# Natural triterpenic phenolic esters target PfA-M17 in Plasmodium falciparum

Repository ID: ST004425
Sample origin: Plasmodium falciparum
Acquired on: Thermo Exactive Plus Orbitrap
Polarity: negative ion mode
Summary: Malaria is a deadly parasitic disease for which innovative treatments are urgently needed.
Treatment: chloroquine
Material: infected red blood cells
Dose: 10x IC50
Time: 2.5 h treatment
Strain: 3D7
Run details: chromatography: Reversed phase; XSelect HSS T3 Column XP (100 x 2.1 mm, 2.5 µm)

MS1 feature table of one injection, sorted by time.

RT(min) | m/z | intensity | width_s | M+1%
21.44 | 401.338 | 8.5e5 | 6 | 26
21.44 | 297.243 | 5.5e5 | 6 | -
21.45 | 401.301 | 3.3e6 | 9 | 24
21.45 | 418.291 | 1.1e6 | 7 | 14
21.46 | 443.348 | 3.0e6 | 6 | 25
21.46 | 582.447 | 2.6e6 | 6 | 37
21.46 | 471.379 | 2.5e6 | 8 | 26
21.46 | 473.322 | 9.8e5 | 6 | 26
21.46 | 445.327 | 7.8e5 | 9 | 25
21.49 | 339.301 | 6.5e5 | 6 | 27
21.50 | 324.254 | 5.9e5 | 6 | 22
21.51 | 386.291 | 9.4e5 | 8 | 24
21.51 | 457.400 | 7.5e5 | 7 | -
21.52 | 481.364 | 8.0e5 | 12 | 26
21.53 | 469.436 | 2.3e6 | 8 | 29
21.53 | 783.693 | 1.7e6 | 5 | 47
21.53 | 346.259 | 1.2e6 | 7 | 19
21.53 | 341.280 | 8.4e5 | 8 | 19
21.55 | 365.280 | 7.3e5 | 8 | 25
21.56 | 272.222 | 3.0e6 | 5 | 16
21.56 | 459.335 | 8.4e5 | 5 | 28
21.56 | 383.291 | 8.1e5 | 7 | 23
21.56 | 597.303 | 6.0e5 | 6 | 36
21.57 | 488.411 | 3.4e6 | 6 | -
21.57 | 533.414 | 2.4e6 | 6 | 25
21.57 | 532.417 | 1.1e6 | 6 | -
21.57 | 503.423 | 7.9e5 | 6 | 26
21.58 | 254.248 | 3.6e6 | 6 | 17
21.58 | 855.786 | 2.1e6 | 4 | 56
21.59 | 432.383 | 6.4e5 | 10 | -
21.60 | 438.358 | 6.8e5 | 7 | 33
21.61 | 359.291 | 3.5e6 | 11 | 20
21.61 | 522.283 | 1.2e6 | 6 | 28
21.61 | 317.250 | 8.1e5 | 8 | 17
21.63 | 299.270 | 1.2e6 | 11 | 19
21.63 | 373.270 | 1.0e6 | 5 | 20
21.63 | 338.270 | 1.0e6 | 6 | 23
21.63 | 427.317 | 6.6e5 | 14 | -
21.64 | 337.286 | 1.5e6 | 15 | 22
21.65 | 286.238 | 1.1e6 | 6 | 18
21.65 | 340.249 | 5.9e5 | 6 | 19
21.65 | 509.287 | 5.7e5 | 7 | 32
21.66 | 411.322 | 4.0e6 | 6 | 24
21.66 | 379.296 | 5.9e5 | 7 | 26
21.66 | 447.335 | 5.5e5 | 7 | 26
21.67 | 455.421 | 1.3e6 | 5 | 31
21.67 | 459.307 | 6.0e5 | 6 | 24
21.68 | 475.391 | 3.6e6 | 5 | 25
21.68 | 519.398 | 9.3e5 | 5 | 28
21.68 | 474.395 | 8.9e5 | 5 | -
21.69 | 455.385 | 1.5e6 | 36 | 28
21.69 | 457.400 | 1.2e6 | 7 | 28
21.69 | 435.322 | 7.8e5 | 6 | 28
21.70 | 428.312 | 3.1e6 | 6 | 24
21.70 | 346.240 | 1.8e6 | 5 | 16
21.70 | 459.335 | 7.0e5 | 5 | 30
21.73 | 582.377 | 1.1e6 | 10 | -
21.73 | 469.400 | 8.4e5 | 6 | 30
21.73 | 761.580 | 6.7e5 | 71 | -
21.74 | 415.353 | 1.7e6 | 6 | 27
21.75 | 413.302 | 5.6e6 | 5 | 24
21.75 | 272.223 | 1.2e6 | 5 | 16
21.76 | 441.369 | 1.3e6 | 7 | 30
21.76 | 354.264 | 6.0e5 | 10 | 23
21.77 | 417.325 | 7.3e5 | 7 | 27
21.78 | 385.343 | 2.0e6 | 6 | 25
21.78 | 526.458 | 1.3e6 | 7 | 33
21.78 | 425.302 | 7.3e5 | 7 | 22
21.79 | 500.278 | 6.2e5 | 5 | 29
21.80 | 485.359 | 2.0e6 | 6 | 27
21.80 | 385.307 | 1.1e6 | 6 | 21
21.80 | 382.296 | 7.3e5 | 6 | 24
21.83 | 521.395 | 1.1e6 | 6 | 32
21.83 | 484.375 | 8.2e5 | 7 | 27
21.84 | 455.349 | 7.8e5 | 7 | 27
21.84 | 528.474 | 7.4e5 | 6 | 32
21.85 | 438.358 | 1.3e6 | 7 | 27
21.87 | 406.343 | 8.7e5 | 9 | 25
21.88 | 421.307 | 5.5e5 | 7 | 26
21.90 | 334.238 | 1.2e6 | 6 | 21
21.93 | 415.353 | 2.1e6 | 5 | 25
21.94 | 457.400 | 1.8e6 | 7 | 29
21.94 | 498.354 | 5.8e5 | 7 | 25
21.95 | 254.248 | 4.3e6 | 5 | 18
21.95 | 488.411 | 3.4e6 | 5 | -
21.95 | 855.786 | 2.2e6 | 4 | 56
21.95 | 503.422 | 7.4e5 | 5 | 33
21.96 | 533.413 | 2.3e6 | 6 | 27
21.96 | 532.417 | 1.2e6 | 6 | -
21.97 | 765.682 | 9.5e5 | 4 | 48
21.97 | 337.285 | 6.2e5 | 6 | 22
21.98 | 783.692 | 1.2e6 | 5 | 49
21.99 | 391.273 | 4.5e6 | 5 | 21
21.99 | 385.343 | 8.1e5 | 7 | 25
21.99 | 443.348 | 6.1e5 | 7 | 25
22.00 | 429.332 | 5.5e5 | 7 | 22
22.00 | 712.491 | 5.4e5 | 55 | 43
22.01 | 449.338 | 1.5e6 | 6 | 28
22.03 | 500.278 | 6.3e5 | 6 | 26
22.03 | 370.259 | 6.3e5 | 6 | 20
22.05 | 497.395 | 6.7e5 | 8 | 28
22.05 | 429.369 | 5.6e5 | 9 | 24
22.06 | 476.278 | 6.9e5 | 6 | 24
22.06 | 528.272 | 5.3e5 | 5 | 29
22.07 | 466.365 | 8.0e5 | 6 | 26
22.07 | 395.291 | 5.7e5 | 7 | 24
22.10 | 492.405 | 1.4e6 | 7 | 32
22.13 | 483.380 | 9.2e5 | 10 | 26
22.16 | 317.212 | 8.2e5 | 28 | 24
22.16 | 568.505 | 5.9e5 | 23 | 35
22.17 | 387.322 | 8.5e5 | 15 | -
22.20 | 400.306 | 3.1e6 | 6 | -
22.21 | 469.437 | 5.7e5 | 5 | 29
22.23 | 447.335 | 1.7e6 | 8 | 26
22.23 | 599.319 | 1.3e6 | 6 | 29
22.23 | 526.458 | 1.2e6 | 7 | 33
22.24 | 411.359 | 3.8e6 | 8 | 26
22.25 | 281.248 | 2.3e6 | 8 | 19
22.25 | 283.264 | 1.5e6 | 12 | 19
22.30 | 326.270 | 1.7e6 | 6 | 21
22.31 | 524.299 | 1.0e6 | 6 | 25
22.31 | 354.264 | 9.7e5 | 6 | 22
22.32 | 327.290 | 1.2e6 | 8 | 24
22.34 | 448.306 | 1.9e6 | 6 | 26
22.34 | 511.303 | 1.3e6 | 6 | 26
22.35 | 377.294 | 1.6e6 | 6 | 20
22.37 | 299.201 | 6.2e5 | 6 | 20
22.42 | 445.320 | 9.7e5 | 6 | 25
22.43 | 469.364 | 2.5e6 | 6 | 27
22.46 | 466.364 | 6.1e5 | 6 | -
